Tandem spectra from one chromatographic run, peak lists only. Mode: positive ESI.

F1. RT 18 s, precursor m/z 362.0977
# peak_mz;relative abundance
321.0441;368
297.0476;193
281.0694;293
279.0407;624
272.0633;468
261.0290;639
237.0254;213
219.0181;863
209.0486;385
203.0527;1000
201.0076;461
200.0450;480
191.0389;805
189.0100;309
185.0421;287
182.9982;215
182.0348;628
177.0064;404
170.0327;294
161.0271;400
158.9961;327
155.0257;192
149.0288;232
145.0479;860
127.0396;935
109.0302;323
97.0265;313
85.0290;746

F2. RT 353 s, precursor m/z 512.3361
# peak_mz;relative abundance
512.3362;359
494.3263;45
258.1162;40
185.0753;82
184.0740;1000
184.0371;62
105.1115;43
104.1052;260

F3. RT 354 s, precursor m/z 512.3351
# peak_mz;relative abundance
512.3319;350
495.3345;48
311.2548;62
258.1122;75
185.0781;71
184.0732;1000
124.9990;83
104.1053;263
86.0952;47

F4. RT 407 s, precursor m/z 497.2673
# peak_mz;relative abundance
474.2004;255
473.1966;1000
458.2348;133
457.2321;703
456.1920;43
455.1849;97
439.2248;112
377.2700;55
338.2773;51
337.2751;270
337.2057;117
228.9793;81
195.0018;92
120.9669;47

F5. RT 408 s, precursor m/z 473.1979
# peak_mz;relative abundance
473.1988;246
337.2756;1000
337.2039;93
306.2799;267
263.2350;73
228.9780;63
136.9304;46
133.1002;42
123.1140;45
95.0843;58

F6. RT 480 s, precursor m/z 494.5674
# peak_mz;relative abundance
494.5661;1000
339.2258;77
184.0670;53

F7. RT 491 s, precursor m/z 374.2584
# peak_mz;relative abundance
355.2156;174
338.2078;176
337.2068;1000
320.2000;54
319.1931;196
263.2348;46
223.0429;41
167.0235;223
149.0139;181
131.0006;256
95.0859;107
81.0742;52
69.0685;48

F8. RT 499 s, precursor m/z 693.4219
# peak_mz;relative abundance
693.4193;1000
522.3080;57
521.3098;136
414.1796;45
413.1767;97

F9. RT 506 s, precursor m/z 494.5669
# peak_mz;relative abundance
494.5670;1000
270.3185;20
242.2855;21
184.0725;20

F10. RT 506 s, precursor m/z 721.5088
# peak_mz;relative abundance
721.5063;1000
578.5269;60
577.5203;142
327.1222;39
184.0732;97

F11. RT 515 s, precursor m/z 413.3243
# peak_mz;relative abundance
413.3252;1000
357.2334;69
340.2289;40
339.2208;190
321.2099;39
184.0716;16
163.0135;37
125.0014;20
86.0978;26

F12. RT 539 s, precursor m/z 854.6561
# peak_mz;relative abundance
854.6643;193
674.6157;47
673.6037;101
577.5201;74
283.0194;87
185.0761;90
184.0728;1000

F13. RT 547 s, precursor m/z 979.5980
# peak_mz;relative abundance
979.5981;1000
808.5936;22
699.3585;11
699.3181;13
684.3586;12
683.3700;15
616.5049;14
601.5120;16
599.4929;17
597.4839;11
577.5198;39
576.5112;38
575.5048;89
338.2819;14
309.2968;11
308.2928;43
307.2792;22
306.2794;112
304.2611;26
282.2773;43

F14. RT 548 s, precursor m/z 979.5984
# peak_mz;relative abundance
979.5989;1000
977.5834;30
809.5847;21
808.5861;33
683.3672;20
603.5298;24
601.5245;23
599.5023;39
578.5220;26
577.5168;49
576.5064;78
575.5046;148
402.2409;29
310.3146;24
309.3012;39
308.2958;105
307.2800;54
306.2788;295
305.2668;20
282.2775;112

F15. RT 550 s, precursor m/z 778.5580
# peak_mz;relative abundance
617.5021;103
616.5014;427
615.4972;1000
599.4973;63
597.4812;46
523.4501;69
338.2745;63
337.2719;155
308.2926;55
184.0717;227
146.9830;65

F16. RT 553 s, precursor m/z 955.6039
# peak_mz;relative abundance
786.5975;75
775.5281;97
739.5191;46
631.4958;88
615.4878;111
614.4882;461
613.4819;1000
576.5081;128
575.5044;422
353.2656;62
352.2530;130
351.2523;608
339.2858;56
338.2774;212
337.2732;901
335.2604;49
305.9806;46
295.2222;60
283.2825;137
282.2797;558
278.2212;167
277.2164;512
259.2057;78
184.0738;195
179.1425;200
149.1344;55
123.1175;53
121.1050;58

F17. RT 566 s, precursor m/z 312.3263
# peak_mz;relative abundance
312.3269;1000
88.0760;112

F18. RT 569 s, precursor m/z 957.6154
# peak_mz;relative abundance
955.5944;80
778.5534;74
777.5565;77
759.5394;43
633.5106;43
617.5074;48
616.5072;145
615.4974;375
577.5132;43
575.5017;147
423.2761;43
354.2698;76
353.2682;368
339.2894;42
338.2790;264
337.2744;1000
335.2590;106
282.2791;197
280.2338;58
279.2319;207
261.2211;64
184.0716;73

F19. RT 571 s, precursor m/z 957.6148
# peak_mz;relative abundance
955.5888;127
954.5950;134
953.5794;111
786.6006;47
778.5593;41
777.5509;78
742.5307;45
633.5079;77
617.5150;41
616.5026;162
615.4989;406
576.4998;55
575.5084;171
515.3132;49
354.2710;117
353.2679;488
338.2787;256
337.2728;1000
335.2605;100
283.2864;82
282.2806;339
280.2254;40
279.2318;213
263.2361;58
261.2227;70
243.2065;42
184.0740;223

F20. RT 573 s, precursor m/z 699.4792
# peak_mz;relative abundance
699.4758;1000
604.5392;60
603.5310;239
602.5262;35
601.5179;66
600.5024;63
599.5006;102
575.4939;37
339.2926;40
337.2742;59
265.2539;59
263.2379;36

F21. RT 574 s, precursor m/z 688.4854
# peak_mz;relative abundance
688.4830;229
685.4608;84
563.3731;102
527.4875;98
526.4866;308
510.4783;84
509.4773;364
508.4728;1000
505.3397;45
490.4592;62
447.2946;72
389.2570;51
335.2190;52
282.2801;213
264.2684;116
244.2291;138
186.1229;69
157.1024;47
121.1031;44
117.0909;62

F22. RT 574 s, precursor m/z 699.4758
# peak_mz;relative abundance
699.4780;1000
665.6020;44
605.5396;53
604.5439;60
603.5327;402
602.5303;57
601.5217;109
600.5027;88
599.5029;193
265.2523;120
263.2392;54
151.1487;57
123.1175;47

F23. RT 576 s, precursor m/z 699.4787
# peak_mz;relative abundance
699.4717;156
666.6019;143
665.6014;552
603.5333;127
601.5171;43
599.5048;100
402.3585;123
401.3531;518
386.3339;42
385.3311;212
384.3264;1000
355.3028;47

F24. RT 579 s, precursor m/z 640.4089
# peak_mz;relative abundance
640.4088;1000
617.8946;52
617.4062;81
599.4300;90

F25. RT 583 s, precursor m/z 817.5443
# peak_mz;relative abundance
817.5438;1000
815.6462;14
815.0334;15
814.6318;16
814.5344;14
675.6270;24
674.6201;61
673.6204;62
637.4796;16
632.5705;16
631.5669;16
538.3251;15
537.2993;79
522.3119;19
521.3102;44
373.1838;28
337.2761;18
306.2805;16
185.0770;21
184.0731;339

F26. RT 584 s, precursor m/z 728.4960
# peak_mz;relative abundance
728.4971;1000
629.4736;23
505.3395;23
306.2818;47
184.0753;76

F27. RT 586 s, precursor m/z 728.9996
# peak_mz;relative abundance
729.0005;1000
727.4913;243
337.1026;98
306.2809;34
184.0729;219
175.1339;37

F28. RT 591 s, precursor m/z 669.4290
# peak_mz;relative abundance
669.4295;1000
667.4025;167
646.4330;57
575.5006;121
574.5009;43
337.2643;43
335.2153;123
280.2597;50
155.0104;54
135.1188;48
87.0425;54

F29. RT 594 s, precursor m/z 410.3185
# peak_mz;relative abundance
408.4596;60
217.1211;51
206.1298;51
205.1218;52
192.1057;48
191.1053;241
189.0888;133
177.0887;74
165.0898;58
152.0754;65
151.0757;1000
150.0674;251
147.1167;89
135.1192;47
109.1017;61
95.0853;43
81.0674;56

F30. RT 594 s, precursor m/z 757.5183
# peak_mz;relative abundance
757.5203;108
306.2792;41
185.0776;41
184.0733;1000

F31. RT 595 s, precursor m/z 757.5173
# peak_mz;relative abundance
757.5163;142
306.2803;52
184.0734;1000

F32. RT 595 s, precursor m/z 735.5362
# peak_mz;relative abundance
306.2792;96
304.2682;50
280.2647;48
233.1774;53
185.0782;76
184.0732;1000
175.1342;74
117.0901;75
115.0743;61
108.0862;47

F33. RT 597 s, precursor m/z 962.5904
# peak_mz;relative abundance
962.5919;1000
799.5346;11
684.3631;14
683.3593;41
682.3503;26
681.3481;59
337.2705;11
335.2604;10

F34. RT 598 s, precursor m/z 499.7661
# peak_mz;relative abundance
497.5798;372
496.5716;1000
495.5755;47
341.1547;49
337.2748;127
337.1633;106
335.2561;49
335.1535;65
225.0385;57
217.0378;49
205.0120;56
203.0244;85
191.0022;60
190.9785;49
189.0044;162
187.0034;55
185.0099;91
174.9921;57
167.0028;47
157.0113;60
130.9983;47
121.1029;50
97.0267;89
95.0848;50
91.0381;47

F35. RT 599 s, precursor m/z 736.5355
# peak_mz;relative abundance
736.5344;1000
734.5771;28
717.4488;18
619.4680;12
599.4913;14
597.4818;15
309.2957;12
308.2957;63
307.2882;23
306.2778;64
304.2595;17
233.1732;13
184.0734;243
175.1311;15
137.1059;13
117.0897;35

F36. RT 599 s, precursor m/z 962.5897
# peak_mz;relative abundance
962.5908;1000
959.6361;13
799.5289;17
683.3645;81
682.3510;23
681.3496;66
335.2593;15
305.9787;42

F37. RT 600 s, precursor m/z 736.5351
# peak_mz;relative abundance
736.5319;1000
734.5626;24
717.4463;24
637.4813;13
620.4572;12
619.4615;21
599.5040;12
597.4879;22
309.3029;12
308.2964;78
307.2864;17
306.2796;94
304.2677;36
185.0741;31
184.0735;232
175.1307;12
157.1179;12
117.0891;19
108.0852;15

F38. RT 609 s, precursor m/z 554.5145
# peak_mz;relative abundance
554.5093;77
551.6345;176
551.3544;68
538.5069;81
537.5098;464
536.5038;1000
536.4280;48
518.4954;88
299.3018;74
297.2604;55
295.2718;54
283.2824;191
282.2799;561
272.2591;107
265.2723;87
264.2690;388
247.2395;45
135.1170;89
121.0969;45

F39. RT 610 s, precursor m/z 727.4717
# peak_mz;relative abundance
727.4711;1000
725.4674;25
725.4221;24
704.9614;47
704.4760;35
631.5588;20
604.5485;20
603.5316;20
321.2604;25
320.2566;77
184.0721;24
87.0432;26

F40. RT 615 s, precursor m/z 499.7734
# peak_mz;relative abundance
497.5748;237
496.5752;1000
339.1591;68
338.1779;61
337.2762;108
337.1659;105
335.1668;91
263.2422;81
243.0573;66
243.0187;55
225.0414;91
205.0137;60
203.0209;71
199.0228;78
191.0018;74
189.0040;147
185.0082;62
183.0373;49
174.9899;100
171.0123;84
159.0085;48
127.0396;51
85.0286;65

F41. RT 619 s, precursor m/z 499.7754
# peak_mz;relative abundance
497.5780;190
496.5744;1000
412.2135;55
337.2732;69
337.1680;139
335.1684;121
334.1705;56
241.0517;65
236.9962;54
227.0379;77
225.0424;146
203.0206;80
201.0236;70
201.0058;50
191.0010;60
189.0060;194
185.0112;88
184.9873;107
183.0317;69
181.0298;61
174.9917;51
171.0300;62
168.9928;67
167.0411;69
167.0219;51
142.9970;62
95.0863;71
85.0291;56

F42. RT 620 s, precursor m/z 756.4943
# peak_mz;relative abundance
756.4897;458
184.0728;1000

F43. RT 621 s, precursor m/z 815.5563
# peak_mz;relative abundance
815.5592;1000
813.5143;106
812.6035;16
738.5110;12
737.5024;12
674.6099;16
673.6111;58
621.4229;12
563.3765;23
389.2568;19
371.2436;10
337.1049;17
186.1241;14
185.0803;20
184.0740;135
175.1352;13
157.1181;12
117.0932;15

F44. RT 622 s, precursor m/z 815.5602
# peak_mz;relative abundance
815.5621;1000
813.5113;55
812.6219;12
679.4583;13
675.6220;21
674.6127;29
673.6168;65
621.4178;14
563.3790;16
505.3453;15
447.2946;21
389.2511;12
337.1125;14
185.0681;13
184.0740;163

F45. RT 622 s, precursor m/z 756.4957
# peak_mz;relative abundance
756.4932;190
184.0736;1000

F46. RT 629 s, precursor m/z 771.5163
# peak_mz;relative abundance
771.5172;308
707.4604;63
649.4179;93
632.5681;198
631.5665;462
603.5268;171
599.5044;131
591.3661;66
578.5295;65
577.5195;311
533.3292;69
515.2822;63
507.2630;48
475.2860;110
417.2427;78
339.2897;72
293.2809;53
265.2558;54
196.0039;57
195.0028;1000
184.0724;596
87.0431;45

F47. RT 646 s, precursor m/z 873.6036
# peak_mz;relative abundance
873.6012;1000
871.7017;28
871.1283;17
796.5560;14
795.5536;21
737.5081;18
621.4171;15
505.3343;15
184.0738;135
115.0743;13

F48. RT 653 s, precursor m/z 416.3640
# peak_mz;relative abundance
416.3663;525
413.4789;48
205.1235;42
191.1062;286
177.0916;99
163.0758;92
152.0807;128
151.0748;1000
150.0677;476
145.1020;41
123.0814;60
95.0850;40

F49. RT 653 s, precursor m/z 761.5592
# peak_mz;relative abundance
719.4659;66
621.4824;67
599.4996;40
481.3174;41
263.2356;56
185.0797;42
184.0732;1000
164.0080;130
120.9674;59

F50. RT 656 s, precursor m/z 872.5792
# peak_mz;relative abundance
872.5785;1000
870.5950;20
870.0942;19
849.5709;31
823.5383;24
801.5516;13
765.4903;15
707.4532;25
649.4109;29
591.3774;21
533.3273;25
475.2895;18
206.1394;12
200.1238;20
185.0777;14
184.0739;52
87.0448;27

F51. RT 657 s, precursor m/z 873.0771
# peak_mz;relative abundance
873.0780;1000
871.0989;9
870.7010;13
870.6134;9
850.0852;16
849.5715;11
823.5375;11
765.4913;15
708.4513;11
707.4530;14
650.4072;14
649.4160;22
603.5430;9
591.3721;30
533.3347;27
475.2902;27
417.2443;16
261.1695;9
203.1300;10
200.1218;24
184.0739;61
99.0796;12

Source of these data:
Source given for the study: food metagenome
Acquired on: maXis
Preparation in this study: Global FoodOmics ethanol extraction; C18 reversed-phase UHPLC; Bruker maXis Impact QTOF, positive polarity data-dependent LC-MS/MS.
Study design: Untargeted LC-MS/MS foodomics survey of many different foods (plants, meats, fish, teas, nuts) extracted with ethanol. Each sample is a different food item, so the design is a catalogue of food types rather than an intervention.
Run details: setting: food; food type: Wheat_raw; method: C18 RP-UHPLC, positive mode, Bruker maXis Impact; extract: ethanol; material: toasted pearl couscous
Data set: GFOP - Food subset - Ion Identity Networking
